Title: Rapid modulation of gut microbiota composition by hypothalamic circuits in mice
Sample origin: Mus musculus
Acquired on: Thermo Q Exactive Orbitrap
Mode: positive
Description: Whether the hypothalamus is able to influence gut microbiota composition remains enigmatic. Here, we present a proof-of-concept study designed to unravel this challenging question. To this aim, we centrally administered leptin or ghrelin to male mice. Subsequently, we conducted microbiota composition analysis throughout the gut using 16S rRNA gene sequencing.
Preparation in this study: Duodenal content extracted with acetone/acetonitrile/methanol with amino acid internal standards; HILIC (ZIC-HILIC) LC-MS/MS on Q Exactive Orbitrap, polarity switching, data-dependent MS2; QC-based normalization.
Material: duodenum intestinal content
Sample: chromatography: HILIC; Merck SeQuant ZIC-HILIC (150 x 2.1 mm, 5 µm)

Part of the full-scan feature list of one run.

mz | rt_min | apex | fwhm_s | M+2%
87.044 | 17.99 | 7.3e4 | 32 | -
214.118 | 17.99 | 6.8e4 | 183 | -
243.170 | 17.99 | 6.3e4 | 16 | -
77.043 | 17.99 | 5.6e4 | 22 | -
92.110 | 17.99 | 5.3e4 | 16 | -
184.108 | 17.99 | 5.0e4 | 199 | -
183.084 | 17.99 | 5.0e4 | 54 | -
166.094 | 17.99 | 4.9e4 | 22 | -
89.079 | 17.99 | 4.8e4 | 633 | -
170.118 | 17.99 | 4.5e4 | 250 | -
182.118 | 17.99 | 4.3e4 | 58 | -
190.107 | 17.99 | 4.2e4 | 48 | -
121.081 | 17.99 | 4.0e4 | 26 | -
189.102 | 17.99 | 3.8e4 | 353 | -
188.092 | 17.99 | 3.7e4 | 205 | -
295.227 | 17.99 | 3.6e4 | 237 | -
319.197 | 18.04 | 1.8e5 | 22 | -
110.060 | 18.04 | 1.6e5 | 19 | -
365.239 | 18.04 | 1.4e5 | 13 | -
287.244 | 18.04 | 1.4e5 | 13 | -
123.100 | 18.04 | 4.7e4 | 48 | -
142.061 | 18.04 | 4.5e4 | 141 | -
245.186 | 18.04 | 4.5e4 | 71 | -
275.171 | 18.09 | 2.6e5 | 19 | -
298.148 | 18.09 | 1.9e5 | 16 | -
144.618 | 18.09 | 8.8e4 | 13 | -
297.153 | 18.09 | 4.3e4 | 16 | -
170.165 | 18.15 | 9.9e5 | 16 | -
232.140 | 18.15 | 7.9e5 | 13 | -
349.208 | 18.15 | 4.3e5 | 16 | -
199.143 | 18.15 | 4.2e5 | 16 | -
172.108 | 18.15 | 7.8e4 | 16 | -
254.122 | 18.15 | 5.7e4 | 13 | -
355.284 | 18.15 | 3.8e4 | 26 | -
305.182 | 18.20 | 2.5e5 | 16 | -
202.191 | 18.20 | 2.5e5 | 13 | -
190.132 | 18.20 | 1.4e5 | 13 | -
345.213 | 18.20 | 1.3e5 | 19 | -
250.122 | 18.20 | 8.9e4 | 22 | -
332.192 | 18.20 | 6.7e4 | 22 | -
79.990 | 18.25 | 6.3e5 | 147 | -
240.132 | 18.25 | 2.8e5 | 13 | -
347.203 | 18.25 | 1.1e5 | 19 | -
385.227 | 18.25 | 6.8e4 | 16 | -
145.145 | 18.31 | 1.8e5 | 13 | -
289.162 | 18.36 | 3.4e5 | 13 | -
185.165 | 18.36 | 7.9e4 | 13 | -
118.066 | 18.41 | 2.9e5 | 13 | -
303.177 | 18.41 | 2.8e5 | 13 | -
363.198 | 18.41 | 9.7e4 | 16 | -
85.076 | 18.41 | 4.6e4 | 147 | -
144.102 | 18.47 | 5.8e5 | 13 | -
291.185 | 18.47 | 5.4e5 | 13 | -
270.142 | 18.47 | 4.8e5 | 16 | -
139.098 | 18.47 | 2.0e5 | 22 | -
169.143 | 18.47 | 1.4e5 | 13 | -
292.124 | 18.47 | 7.9e4 | 13 | -
355.119 | 18.47 | 6.4e4 | 13 | -
410.725 | 18.47 | 5.3e4 | 13 | -
316.161 | 18.47 | 4.7e4 | 22 | -
122.071 | 18.47 | 3.9e4 | 80 | -
124.100 | 18.52 | 1.2e6 | 13 | -
123.055 | 18.52 | 8.8e5 | 131 | -
72.081 | 18.52 | 8.6e5 | 202 | -
91.058 | 18.52 | 6.9e5 | 13 | -
61.040 | 18.52 | 6.0e5 | 32 | -
204.134 | 18.52 | 5.6e5 | 16 | -
94.062 | 18.52 | 4.2e5 | 13 | -
92.059 | 18.52 | 1.2e5 | 29 | -
132.107 | 18.52 | 8.7e4 | 29 | -
118.082 | 18.52 | 7.4e4 | 19 | -
572.241 | 18.52 | 3.8e4 | 13 | -
262.151 | 18.57 | 1.4e6 | 16 | -
314.145 | 18.57 | 9.9e4 | 22 | -
346.208 | 18.57 | 9.2e4 | 19 | -
151.061 | 18.63 | 1.5e6 | 19 | -
144.982 | 18.63 | 9.5e5 | 157 | -
246.156 | 18.63 | 8.9e5 | 13 | -
284.133 | 18.63 | 1.4e5 | 13 | -
212.103 | 18.63 | 4.2e4 | 385 | -
206.152 | 18.68 | 2.5e5 | 22 | -
261.156 | 18.68 | 1.9e5 | 16 | -
218.150 | 18.73 | 7.1e5 | 13 | -
275.171 | 18.73 | 1.9e5 | 16 | -
335.192 | 18.73 | 9.9e4 | 13 | -
240.132 | 18.73 | 8.1e4 | 13 | -
95.057 | 18.73 | 3.6e4 | 202 | -
83.040 | 18.79 | 1.4e5 | 58 | -
114.034 | 18.79 | 8.2e4 | 61 | -
175.144 | 18.79 | 7.4e4 | 29 | -
331.197 | 18.79 | 3.9e4 | 13 | -
125.112 | 18.84 | 1.1e5 | 13 | -
122.084 | 18.89 | 1.6e6 | 16 | -
156.072 | 18.89 | 6.3e5 | 16 | -
180.087 | 18.89 | 3.7e5 | 16 | -
133.032 | 18.89 | 1.8e5 | 22 | -
152.054 | 18.89 | 1.1e5 | 16 | -
121.084 | 18.89 | 1.1e5 | 22 | -
79.043 | 18.89 | 9.7e4 | 16 | -
90.052 | 18.89 | 9.2e4 | 16 | -
